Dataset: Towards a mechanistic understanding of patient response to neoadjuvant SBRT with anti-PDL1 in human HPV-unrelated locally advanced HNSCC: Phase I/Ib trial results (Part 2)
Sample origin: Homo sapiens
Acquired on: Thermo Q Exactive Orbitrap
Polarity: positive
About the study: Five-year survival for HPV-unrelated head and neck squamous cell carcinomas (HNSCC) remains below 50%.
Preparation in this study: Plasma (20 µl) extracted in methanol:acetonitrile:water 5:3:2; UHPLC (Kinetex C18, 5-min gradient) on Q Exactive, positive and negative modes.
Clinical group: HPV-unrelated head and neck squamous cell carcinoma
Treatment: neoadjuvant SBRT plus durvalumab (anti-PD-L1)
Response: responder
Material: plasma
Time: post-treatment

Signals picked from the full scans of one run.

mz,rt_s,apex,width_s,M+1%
478.329,120,2.3e4,2,-
209.012,120,2.1e4,3,-
83.038,120,2.1e4,2,-
342.277,120,2.0e4,5,-
450.269,120,2.0e4,2,-
235.132,120,1.9e4,1,-
767.576,120,1.8e4,1,-
769.557,120,1.7e4,2,67
788.669,120,1.6e4,2,-
90.977,120,1.3e4,2,-
144.934,120,1.3e4,9,-
771.607,120,1.3e4,5,-
85.078,120,1.2e4,3,-
747.570,120,9.2e3,3,-
398.326,120,2.2e5,1,23
156.138,120,1.3e5,1,-
480.344,120,1.3e5,2,28
258.279,120,1.1e5,1,-
494.295,120,6.5e4,1,-
86.096,120,5.5e4,3,-
834.599,120,5.0e4,3,-
832.583,120,4.2e4,2,-
277.128,120,3.7e4,2,-
499.250,120,2.8e4,1,-
104.106,120,2.7e4,1,-
277.200,120,2.4e4,3,-
112.519,120,2.3e4,2,-
83.078,120,2.1e4,3,-
99.080,120,2.0e4,3,-
800.671,120,1.9e4,3,-
91.054,120,1.9e4,3,-
83.043,120,1.7e4,3,-
764.520,120,1.6e4,3,-
144.941,120,1.5e4,3,-
407.344,120,1.4e4,3,-
137.096,120,1.4e4,3,-
792.588,120,1.4e4,3,-
213.982,120,1.3e4,2,-
195.138,120,1.3e4,1,-
744.554,120,1.3e4,3,-
83.084,120,1.2e4,1,-
115.094,120,1.1e4,2,-
155.143,120,1.1e4,3,-
745.621,120,1.0e4,3,-
521.342,120,9.1e3,3,-
331.247,120,2.3e5,2,25
295.226,120,1.3e5,2,16
448.305,120,5.3e4,2,-
353.229,120,5.3e4,2,-
197.165,120,3.7e4,2,-
352.224,120,3.0e4,1,-
528.373,120,2.6e4,2,-
98.096,120,2.1e4,3,-
837.618,120,1.7e4,3,-
397.323,120,1.7e4,3,-
408.747,120,1.2e4,3,-
357.301,120,1.2e4,3,-
391.284,120,1.2e4,2,-
313.236,121,2.7e5,2,20
424.341,121,2.0e5,2,-
403.232,121,1.2e5,2,29
420.258,121,8.9e4,2,-
256.299,121,5.2e4,2,-
272.258,121,4.1e4,2,-
425.213,121,2.7e4,2,-
338.341,121,2.5e4,4,-
796.619,121,2.0e4,4,-
469.240,121,4.0e5,2,24
429.247,121,1.8e5,2,20
492.315,121,1.0e5,2,-
548.370,121,2.1e4,3,-
136.022,121,1.9e4,3,-
484.347,121,1.4e4,2,-
733.613,121,1.2e4,6,-
228.195,122,2.9e5,2,14
622.342,122,1.4e5,2,29
627.298,122,7.3e4,2,39
587.305,122,3.8e4,2,35
250.177,122,2.6e4,2,-
193.158,122,1.1e4,2,-
440.321,122,8.7e3,2,-
407.747,122,6.8e3,5,-
400.341,122,1.8e5,2,23
620.364,122,3.7e4,2,-
557.294,122,3.0e4,1,-
233.110,122,1.8e4,2,-
211.169,122,1.2e4,4,-
793.593,122,5.0e3,4,-
750.390,123,2.5e4,2,-
752.554,123,4.9e3,4,-
332.331,123,4.8e4,3,30
432.310,123,4.3e4,3,27
378.240,123,1.6e4,4,-
414.299,123,1.5e4,3,-
467.347,123,1.4e4,1,-
426.357,123,3.7e5,2,29
780.552,123,2.1e5,10,-
279.093,123,8.7e4,2,-
213.146,123,3.9e4,2,-
283.237,123,1.6e4,3,-
673.527,123,9.5e3,4,-
796.582,123,9.2e3,6,-
743.541,123,9.0e3,4,-
540.366,123,7.7e3,2,-
765.525,123,5.3e3,7,-
104.107,124,9.4e3,3,-
106.950,124,3.8e3,5,-
450.320,124,1.5e5,2,25
331.247,124,4.2e4,2,-
616.176,124,3.1e4,10,-
326.378,124,3.0e4,1,-
472.303,124,1.4e4,3,-
770.603,124,1.0e4,5,-
824.503,124,7.9e3,5,-
770.565,124,7.3e3,4,-
745.621,124,7.1e3,2,-
650.374,125,2.1e5,2,33
655.329,125,1.4e5,2,32
615.336,125,5.1e4,2,-
633.347,125,3.1e4,2,-
251.127,125,2.3e4,2,-
778.421,125,8.5e4,2,-
761.395,125,3.5e4,2,-
747.572,125,5.3e3,6,-
225.196,125,3.9e4,2,-
747.607,125,5.3e3,3,-
158.154,126,3.1e5,2,-
209.153,126,1.1e5,2,-
781.555,126,9.8e4,10,-
371.326,126,3.6e4,2,-
284.331,126,1.8e4,5,-
617.179,126,1.5e4,6,-
194.154,126,1.4e4,3,-
294.227,126,5.9e3,5,-
125.071,126,5.2e3,2,-
241.227,126,9.7e3,3,-
340.357,126,6.2e3,4,-
285.334,126,6.2e3,5,-
415.211,127,1.7e5,2,26
432.237,127,1.0e5,2,25
437.192,127,5.0e4,2,23
119.085,127,1.1e4,3,-
135.080,127,7.5e3,4,-
811.407,127,7.0e4,2,38
806.452,127,6.8e4,2,-
74.096,127,3.9e4,3,-
111.522,127,8.8e3,4,-
820.490,128,3.0e4,11,47
453.167,128,1.7e4,3,34
144.941,128,8.9e3,6,-
848.520,128,8.6e3,5,-
846.504,128,8.3e3,8,-
145.041,128,7.8e3,4,-
366.372,128,6.5e3,4,-
708.263,128,5.9e3,6,-
122.096,128,4.9e3,4,-
197.165,128,2.6e5,2,11
585.270,129,1.2e4,2,-
417.217,129,6.5e3,3,-
184.170,129,2.2e4,2,-
281.138,129,8.8e3,2,-
212.201,129,1.4e5,2,-
74.096,129,3.7e4,2,-
869.450,129,3.6e4,2,-
179.093,129,2.5e4,3,-
428.373,129,1.5e4,3,-
145.033,129,1.0e4,7,-
360.362,129,6.9e3,9,-
339.345,129,6.0e3,7,-
140.082,130,1.3e5,4,-
111.522,130,7.2e3,4,-
146.832,130,5.7e3,2,-
418.243,130,2.2e5,2,20
423.198,130,1.7e5,2,24
401.216,130,1.0e5,2,20
446.274,130,4.5e4,2,-
307.187,130,9.8e3,2,-
81.045,131,9.1e4,2,-
113.071,131,8.1e4,2,-
125.071,131,8.7e3,4,-
803.538,131,5.7e3,2,-
148.981,131,8.2e3,8,-
105.042,132,2.0e5,6,-
279.206,132,1.3e4,2,-
145.045,133,5.8e3,4,-
604.332,133,2.8e5,1,33
281.164,133,5.1e4,2,20
625.261,133,4.8e4,1,-
145.030,133,1.9e4,10,-
829.553,133,1.3e4,2,-
145.127,133,1.3e4,2,-
802.535,133,1.2e4,16,-
844.488,133,1.0e4,6,-
746.567,133,5.8e3,3,-
824.502,133,5.2e3,6,-
105.042,133,3.4e5,2,-
144.923,134,9.3e3,6,-
123.971,134,8.6e3,3,-
89.068,134,4.8e4,6,-
86.096,134,2.1e4,10,-
